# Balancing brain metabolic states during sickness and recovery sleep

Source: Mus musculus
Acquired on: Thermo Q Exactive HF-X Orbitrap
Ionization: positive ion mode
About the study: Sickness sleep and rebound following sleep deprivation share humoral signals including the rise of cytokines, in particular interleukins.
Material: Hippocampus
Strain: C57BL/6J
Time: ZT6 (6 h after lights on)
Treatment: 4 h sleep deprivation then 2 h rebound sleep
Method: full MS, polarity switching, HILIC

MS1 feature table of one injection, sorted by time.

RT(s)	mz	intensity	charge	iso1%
168	122.071	4.3e6	-	-
168	113.071	3.3e6	1	6
168	137.082	3.2e6	-	-
168	136.087	3.1e6	1	6
168	153.113	3.1e6	1	11
168	111.092	3.1e6	-	-
168	163.098	3.0e6	-	-
168	140.082	3.0e6	-	-
168	138.103	2.4e6	-	-
168	149.082	2.3e6	-	-
168	178.109	2.0e6	-	-
168	176.093	1.9e6	-	-
168	190.109	1.8e6	-	-
168	109.076	1.5e6	-	-
168	192.124	1.4e6	-	-
168	100.063	1.2e6	-	-
168	161.082	1.1e6	-	-
168	177.113	1.1e6	-	-
168	150.103	1.1e6	-	-
168	202.109	1.0e6	-	-
168	154.097	1.0e6	-	-
168	175.098	1.0e6	-	-
168	148.087	9.6e5	-	-
168	167.129	8.8e5	-	-
168	126.066	8.7e5	-	-
168	140.118	8.4e5	-	-
168	180.124	8.3e5	-	-
168	181.108	8.2e5	-	-
168	217.119	7.8e5	-	-
168	230.140	7.7e5	-	-
168	138.066	7.5e5	-	-
168	108.056	7.0e5	-	-
168	135.066	6.8e5	-	-
168	107.060	6.3e5	-	-
168	121.076	6.1e5	-	-
168	179.129	5.7e5	-	-
168	155.129	5.6e5	-	-
168	215.104	5.5e5	-	-
168	206.140	5.4e5	-	-
168	194.140	5.3e5	-	-
168	123.091	5.1e5	-	-
168	200.093	4.8e5	-	-
168	169.108	4.7e5	-	-
168	191.129	3.8e5	-	-
168	156.113	3.5e5	-	-
168	131.081	3.1e5	-	-
168	168.113	3.1e5	-	-
168	166.109	3.0e5	-	-
168	218.103	3.0e5	-	-
169	117.066	6.5e5	-	-
169	128.045	5.7e5	-	-
169	150.066	3.4e5	-	-
169	169.145	3.2e5	-	-
171	156.077	3.4e5	-	-
171	124.051	3.4e5	-	-
171	129.066	3.2e5	-	-
172	84.056	3.5e6	-	-
172	101.035	2.9e6	-	-
172	95.060	1.4e6	-	-
172	124.084	4.5e5	-	-
172	113.107	4.3e5	-	-
172	141.113	3.0e5	-	-
173	102.091	6.0e6	-	-
173	74.060	4.7e6	-	-
173	165.113	3.5e6	-	-
173	166.097	2.7e6	-	-
173	115.087	1.6e6	-	-
173	125.082	1.6e6	-	-
173	115.050	1.4e6	-	-
173	142.097	1.1e6	-	-
173	164.093	1.1e6	-	-
173	70.065	8.4e5	-	-
173	114.102	8.1e5	-	-
173	647.458	4.9e5	-	-
173	426.357	4.5e5	-	-
173	155.093	4.0e5	-	-
174	101.071	5.6e6	1	5
174	81.045	3.2e6	-	-
174	87.092	3.1e6	-	-
174	73.076	2.9e6	-	-
174	210.079	2.2e6	-	-
174	99.092	1.9e6	-	-
174	139.098	1.6e6	-	-
174	167.093	1.3e6	-	-
174	103.087	1.2e6	-	-
174	76.039	1.1e6	-	-
174	87.055	1.1e6	-	-
174	480.308	1.0e6	1	27
174	111.055	6.9e5	-	-
174	86.084	6.4e5	-	-
174	313.175	6.0e5	-	-
174	152.118	6.0e5	-	-
174	130.097	5.9e5	-	-
174	82.065	5.9e5	-	-
174	192.069	5.1e5	-	-
174	71.060	5.1e5	-	-
174	129.102	5.0e5	-	-
174	194.103	5.0e5	-	-
174	127.106	3.2e5	-	-
174	260.128	3.0e5	-	-
175	130.086	3.6e6	-	-
175	106.086	1.6e6	-	-
175	544.339	1.4e6	-	-
175	400.341	1.1e6	-	-
175	125.084	8.1e5	-	-
175	482.324	8.1e5	-	-
175	398.326	6.3e5	-	-
175	545.460	5.3e5	-	-
175	190.097	5.0e5	-	-
175	231.123	4.7e5	-	-
176	454.292	2.5e6	-	-
176	310.177	2.3e6	-	-
176	494.323	1.3e6	-	-
176	520.339	9.6e5	-	-
176	99.079	9.5e5	-	-
176	228.123	9.1e5	-	-
176	374.193	8.0e5	-	-
176	100.087	6.9e5	-	-
176	142.122	5.5e5	-	-
176	246.187	5.2e5	-	-
176	201.346	5.2e5	-	-
176	97.065	4.2e5	-	-
177	80.049	5.5e6	-	-
177	202.164	5.1e6	-	-
177	202.190	3.9e6	-	-
177	202.189	3.8e6	-	-
177	187.096	3.7e6	-	-
177	189.123	3.3e6	-	-
177	372.310	3.2e6	-	-
177	176.038	2.6e6	-	-
177	96.044	2.5e6	-	-
177	146.117	2.4e6	-	-
177	219.134	2.4e6	-	-
177	119.060	1.8e6	-	-
177	164.082	1.7e6	-	-
177	136.062	1.6e6	-	-
177	184.169	1.4e6	-	-
177	343.295	1.1e6	-	-
177	128.070	9.2e5	-	-
177	213.113	7.4e5	-	-
177	488.141	7.3e5	-	-
177	238.977	6.6e5	-	-
177	244.227	6.5e5	-	-
177	121.101	6.1e5	-	-
177	81.070	6.0e5	-	-
177	180.045	5.8e5	-	-
177	111.080	5.2e5	-	-
178	127.050	4.1e6	-	-
178	159.076	3.5e6	-	-
178	177.087	3.5e6	-	-
178	309.154	1.8e6	-	-
178	305.159	1.8e6	-	-
178	147.065	1.3e6	-	-
178	116.071	1.1e6	-	-
178	204.124	1.0e6	-	-
178	110.060	8.4e5	-	-
178	227.102	7.6e5	-	-
178	340.196	7.4e5	-	-
178	99.044	5.4e5	-	-
178	139.075	4.7e5	-	-
178	160.097	4.2e5	-	-
178	186.112	3.1e5	-	-
180	134.027	5.9e6	-	-
180	123.044	3.3e6	-	-
180	138.034	1.6e6	-	-
180	193.108	8.0e5	-	-
180	84.044	5.4e5	-	-
180	308.091	4.2e5	-	-
180	158.081	3.7e5	-	-
181	132.065	2.0e6	-	-
181	380.255	1.6e6	-	-
181	434.195	1.5e6	1	18
181	260.185	4.9e5	-	-
182	191.048	8.1e5	-	-
182	150.027	5.6e5	-	-
182	193.133	5.2e5	-	-
182	657.234	4.8e5	-	-
182	191.085	3.9e5	-	-
182	285.298	3.3e5	-	-
183	196.118	1.8e6	-	-
183	250.093	1.2e6	-	-
184	171.113	3.2e6	-	-
184	122.081	1.6e6	-	-
184	110.071	1.3e6	-	-
184	137.082	6.0e5	-	-
184	102.066	3.1e5	-	-
185	194.084	5.1e6	-	-
185	90.055	5.3e5	-	-
185	151.112	4.1e5	-	-
185	489.397	3.7e5	-	-
185	73.065	3.7e5	-	-
186	209.128	1.3e6	-	-
187	240.071	6.5e5	-	-
187	146.980	4.3e5	-	-
187	222.122	3.8e5	-	-
187	212.069	3.6e5	-	-
187	220.123	3.6e5	-	-
187	339.344	3.2e5	-	-
189	102.055	4.7e5	-	-
192	202.107	2.2e6	1	8
